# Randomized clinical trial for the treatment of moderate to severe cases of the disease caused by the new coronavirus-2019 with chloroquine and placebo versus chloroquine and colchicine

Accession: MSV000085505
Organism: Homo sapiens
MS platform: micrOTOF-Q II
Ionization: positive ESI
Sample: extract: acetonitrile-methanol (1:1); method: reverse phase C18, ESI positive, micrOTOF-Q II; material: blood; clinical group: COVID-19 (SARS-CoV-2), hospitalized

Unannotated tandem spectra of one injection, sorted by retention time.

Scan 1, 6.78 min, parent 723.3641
110.073 (90), 312.141 (70), 322.146 (53), 367.221 (100), 395.223 (95), 396.229 (66), 464.218 (56), 492.228 (67), 563.291 (51), 591.963 (57)

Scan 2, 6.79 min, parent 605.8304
110.072 (100), 111.074 (35), 141.100 (33), 313.154 (50), 353.382 (21), 396.220 (23), 398.240 (30), 427.236 (29), 534.307 (48), 534.807 (22)

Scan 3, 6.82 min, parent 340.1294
91.048 (60), 95.040 (13), 110.069 (21), 123.089 (9), 126.085 (29), 200.033 (9), 255.002 (12), 284.052 (11), 305.188 (11), 340.131 (100)

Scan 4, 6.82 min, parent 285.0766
98.989 (1), 114.008 (3), 117.081 (2), 127.002 (2), 128.090 (1), 154.035 (2), 257.099 (3), 259.134 (1), 283.258 (1), 285.075 (100)

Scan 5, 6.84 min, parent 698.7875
112.101 (16), 120.077 (100), 306.129 (20), 324.145 (38), 349.128 (16), 382.169 (26), 481.191 (15), 520.747 (17), 528.254 (26), 654.266 (17)

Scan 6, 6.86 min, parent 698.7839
110.076 (51), 120.089 (100), 325.162 (58), 382.179 (79), 420.173 (65), 486.850 (51), 497.198 (100), 511.800 (57), 525.982 (52), 611.226 (61)

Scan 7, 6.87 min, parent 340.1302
91.050 (11), 110.064 (9), 115.954 (10), 127.099 (12), 169.102 (16), 298.018 (14), 310.969 (11), 322.111 (14), 323.989 (8), 340.129 (100)

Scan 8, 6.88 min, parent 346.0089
99.078 (41), 102.966 (49), 111.088 (50), 112.106 (100), 114.988 (43), 121.092 (36), 173.027 (38), 174.030 (38), 302.028 (81), 303.040 (51)

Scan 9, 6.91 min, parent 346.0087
97.073 (49), 111.098 (27), 112.097 (80), 132.944 (26), 169.050 (25), 302.017 (100), 303.023 (32), 310.231 (26), 325.090 (25), 344.013 (36)

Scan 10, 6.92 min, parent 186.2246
97.964 (76), 116.970 (39), 117.977 (45), 129.145 (9), 130.154 (100), 132.070 (10)

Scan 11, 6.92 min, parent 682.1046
110.070 (100), 133.084 (40), 196.873 (38), 464.195 (57), 498.292 (38), 499.923 (38), 544.882 (45), 572.700 (39), 572.917 (46), 634.309 (43)

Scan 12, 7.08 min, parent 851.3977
288.085 (62), 326.168 (54), 344.185 (100), 408.149 (46), 457.285 (54), 524.301 (48), 586.247 (67), 586.805 (48), 722.954 (47), 733.708 (51)

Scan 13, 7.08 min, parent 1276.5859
269.118 (10), 344.177 (100), 345.184 (15), 429.263 (15), 457.259 (9), 471.181 (74), 926.390 (9), 1169.536 (37), 1170.516 (18), 1276.589 (43)

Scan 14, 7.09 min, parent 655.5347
104.049 (56), 110.072 (100), 120.072 (29), 155.084 (25), 263.141 (57), 326.151 (35), 331.187 (29), 352.156 (27), 421.704 (28), 634.298 (52)

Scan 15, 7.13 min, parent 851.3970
356.145 (62), 457.266 (60), 467.370 (48), 471.173 (100), 515.217 (45), 518.241 (47), 576.975 (46), 585.756 (44), 622.300 (46), 738.747 (48)

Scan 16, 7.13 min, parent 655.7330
110.070 (100), 263.133 (28), 310.133 (35), 352.116 (21), 421.168 (21), 439.206 (27), 464.207 (31), 490.911 (18), 577.772 (18), 634.302 (20)

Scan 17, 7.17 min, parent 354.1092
110.081 (30), 111.096 (13), 112.082 (13), 125.106 (21), 127.112 (15), 151.011 (13), 258.043 (17), 334.135 (13), 339.950 (6), 354.112 (100)

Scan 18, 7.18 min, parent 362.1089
136.067 (9), 249.945 (9), 275.043 (13), 281.069 (9), 289.175 (9), 298.149 (13), 302.016 (100), 346.005 (18), 360.093 (13), 362.106 (55)

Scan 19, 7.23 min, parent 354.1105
110.092 (62), 111.096 (42), 136.002 (18), 267.005 (29), 313.848 (52), 316.089 (32), 340.121 (26), 354.108 (100)

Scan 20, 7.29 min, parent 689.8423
102.053 (86), 110.066 (66), 111.056 (60), 384.148 (50), 402.159 (100), 500.783 (51), 580.268 (91), 583.913 (52), 591.574 (44), 605.832 (45)

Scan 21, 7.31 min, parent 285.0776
89.030 (3), 91.050 (7), 104.051 (4), 116.056 (3), 117.053 (3), 125.022 (4), 150.003 (3), 194.098 (3), 257.096 (5), 285.078 (100)

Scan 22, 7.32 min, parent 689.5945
101.068 (56), 102.048 (37), 110.069 (100), 136.043 (37), 280.088 (41), 405.710 (52), 451.227 (61), 580.266 (70), 679.335 (75), 682.304 (44)

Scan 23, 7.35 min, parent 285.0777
67.005 (3), 104.056 (2), 111.043 (2), 154.028 (4), 155.977 (2), 165.078 (4), 171.067 (4), 222.120 (5), 257.064 (4), 285.081 (100)

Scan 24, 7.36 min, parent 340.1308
89.036 (11), 109.890 (13), 110.089 (34), 110.967 (26), 125.082 (16), 131.852 (10), 261.114 (35), 298.031 (60), 324.063 (100), 340.129 (69)

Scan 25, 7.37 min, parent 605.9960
110.069 (100), 246.112 (43), 291.110 (63), 299.208 (46), 304.963 (40), 324.851 (40), 349.918 (51), 362.383 (45), 560.538 (43), 585.823 (45)

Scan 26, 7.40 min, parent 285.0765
105.026 (4), 117.046 (6), 118.061 (7), 125.013 (7), 139.001 (3), 229.753 (3), 248.044 (4), 257.099 (6), 274.832 (4), 285.077 (100)

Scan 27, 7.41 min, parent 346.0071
116.991 (31), 124.073 (32), 130.964 (37), 136.047 (30), 157.001 (42), 187.024 (38), 284.054 (32), 300.012 (39), 302.025 (100), 303.018 (55)

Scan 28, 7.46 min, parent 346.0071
95.062 (26), 97.070 (25), 98.082 (23), 102.941 (31), 112.095 (28), 128.998 (24), 259.035 (24), 302.019 (100), 303.038 (59), 346.005 (21)

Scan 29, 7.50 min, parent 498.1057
107.047 (13), 117.068 (4), 141.012 (6), 158.975 (6), 160.973 (9), 261.983 (6), 291.033 (100), 292.042 (8), 293.026 (59), 498.107 (5)

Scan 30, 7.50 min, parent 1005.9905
340.146 (57), 367.226 (77), 381.199 (53), 410.195 (75), 451.695 (61), 655.264 (89), 809.565 (67), 892.432 (58), 924.956 (100), 966.410 (66)

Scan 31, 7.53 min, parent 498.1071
101.021 (3), 117.080 (5), 155.060 (5), 158.975 (6), 291.032 (100), 292.039 (10), 293.032 (32), 294.032 (5), 475.710 (4), 498.110 (6)

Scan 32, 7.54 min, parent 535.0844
297.069 (11), 299.045 (15), 313.057 (50), 315.053 (21), 341.041 (19), 359.063 (100), 360.073 (11), 360.115 (9), 361.053 (24), 535.087 (92)

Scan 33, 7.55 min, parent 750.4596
102.055 (19), 144.100 (27), 381.252 (38), 413.251 (20), 414.245 (22), 542.357 (28), 560.332 (23), 592.367 (98), 593.371 (56), 750.466 (100)

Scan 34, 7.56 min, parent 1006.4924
395.211 (58), 464.207 (87), 532.727 (53), 535.291 (100), 537.038 (48), 560.100 (57), 580.279 (48), 601.276 (51), 792.372 (66), 863.389 (50)

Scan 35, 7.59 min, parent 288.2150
85.022 (13), 98.077 (6), 125.015 (11), 126.005 (8), 142.003 (12), 258.090 (8), 259.073 (10), 286.091 (22), 288.218 (100)

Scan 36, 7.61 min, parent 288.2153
109.093 (9), 117.052 (12), 119.970 (8), 126.010 (14), 144.076 (10), 149.981 (11), 194.175 (10), 286.078 (22), 288.217 (100)

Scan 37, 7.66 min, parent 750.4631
102.079 (20), 144.100 (38), 339.217 (21), 381.230 (13), 413.246 (26), 542.319 (14), 560.336 (14), 592.362 (100), 593.372 (36), 750.461 (76)

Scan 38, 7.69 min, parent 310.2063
92.955 (13), 107.063 (17), 109.077 (17), 119.948 (18), 121.094 (17), 261.985 (16), 262.708 (14), 280.263 (18), 286.912 (18), 310.203 (100)

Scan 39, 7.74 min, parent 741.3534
103.052 (22), 110.077 (30), 120.078 (100), 338.184 (42), 343.190 (23), 355.113 (24), 452.242 (21), 538.294 (86), 685.354 (50), 686.354 (34)

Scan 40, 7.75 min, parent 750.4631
339.207 (22), 381.233 (42), 413.260 (31), 414.252 (25), 560.349 (63), 583.252 (22), 592.372 (100), 593.355 (60), 727.835 (24), 750.455 (47)

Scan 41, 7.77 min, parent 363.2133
119.083 (19), 121.068 (32), 258.028 (44), 262.089 (17), 273.178 (19), 302.016 (46), 327.204 (50), 345.194 (23), 346.002 (35), 363.212 (100)

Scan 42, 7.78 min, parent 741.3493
110.069 (85), 115.086 (23), 120.076 (100), 338.176 (35), 343.192 (35), 452.235 (40), 538.297 (79), 539.298 (22), 685.375 (88), 686.369 (21)

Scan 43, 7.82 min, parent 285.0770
91.045 (47), 109.100 (50), 110.998 (51), 116.047 (100), 126.020 (44), 140.009 (58), 143.056 (69), 156.035 (45), 257.115 (53), 259.090 (83)

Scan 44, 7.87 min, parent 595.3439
272.153 (15), 278.938 (7), 345.177 (42), 346.167 (9), 436.867 (8), 457.725 (7), 484.982 (8), 593.322 (21), 593.556 (9), 595.347 (100)

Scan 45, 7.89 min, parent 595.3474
135.097 (6), 166.082 (7), 272.149 (5), 286.169 (7), 345.176 (48), 346.178 (8), 470.253 (13), 577.324 (5), 593.323 (14), 595.346 (100)

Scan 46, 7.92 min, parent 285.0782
91.060 (3), 97.961 (3), 101.038 (3), 116.047 (4), 117.080 (3), 118.060 (5), 128.018 (3), 257.091 (3), 259.063 (3), 285.076 (100)

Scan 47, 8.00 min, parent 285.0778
104.042 (3), 118.054 (3), 119.097 (3), 122.996 (3), 127.015 (3), 131.052 (3), 141.005 (3), 144.066 (3), 259.072 (3), 285.075 (100)

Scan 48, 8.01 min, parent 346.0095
96.065 (43), 97.076 (59), 99.089 (44), 103.041 (45), 111.096 (46), 112.099 (98), 155.034 (49), 244.020 (48), 258.030 (100), 302.013 (84)

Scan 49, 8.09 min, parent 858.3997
110.075 (58), 120.079 (100), 121.073 (44), 295.154 (39), 306.147 (55), 325.182 (42), 335.179 (34), 398.166 (43), 451.191 (33), 756.910 (34)

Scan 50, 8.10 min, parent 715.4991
110.070 (32), 115.083 (20), 120.078 (100), 121.084 (10), 136.073 (12), 295.159 (23), 381.134 (9), 435.201 (8), 460.200 (9), 496.176 (11)

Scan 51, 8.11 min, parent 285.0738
91.044 (5), 100.008 (2), 114.026 (4), 117.047 (4), 118.072 (4), 156.047 (4), 181.084 (4), 257.057 (5), 259.072 (3), 285.075 (100)

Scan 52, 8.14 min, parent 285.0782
89.034 (2), 117.062 (4), 123.003 (3), 140.013 (3), 154.039 (4), 196.181 (2), 241.059 (2), 254.051 (3), 255.068 (4), 285.080 (100)

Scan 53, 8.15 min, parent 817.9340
112.052 (42), 120.076 (80), 258.135 (39), 297.117 (42), 344.095 (46), 346.134 (75), 355.145 (44), 382.192 (100), 419.192 (38), 758.824 (48)

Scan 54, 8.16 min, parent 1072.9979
115.083 (37), 120.071 (49), 314.173 (51), 325.193 (46), 380.191 (39), 382.172 (35), 525.252 (41), 753.082 (39), 945.018 (35), 1072.995 (100)

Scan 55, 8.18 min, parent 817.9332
93.038 (60), 120.078 (100), 195.074 (68), 282.177 (52), 329.997 (51), 343.212 (52), 368.252 (54), 516.253 (57), 762.378 (51), 812.433 (50)

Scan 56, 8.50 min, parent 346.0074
97.073 (30), 112.125 (38), 276.223 (25), 289.097 (26), 300.014 (31), 302.010 (100), 303.023 (59), 306.128 (27), 318.052 (33), 323.884 (28)

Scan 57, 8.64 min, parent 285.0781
105.039 (4), 112.975 (4), 126.056 (5), 127.005 (4), 154.038 (7), 193.095 (5), 255.079 (5), 257.088 (6), 258.111 (4), 285.082 (100)

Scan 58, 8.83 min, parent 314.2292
136.957 (35), 199.900 (8), 269.135 (100), 272.119 (40), 285.688 (13), 287.130 (35)

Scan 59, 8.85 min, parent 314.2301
106.057 (7), 108.879 (6), 122.048 (3), 255.100 (18), 269.135 (13), 272.951 (14), 274.954 (4), 276.309 (4), 297.170 (15), 314.232 (100)

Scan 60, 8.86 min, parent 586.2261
120.071 (13), 155.050 (9), 259.166 (7), 345.961 (7), 347.156 (11), 375.165 (100), 376.159 (22), 381.969 (9), 428.201 (12), 442.975 (8)
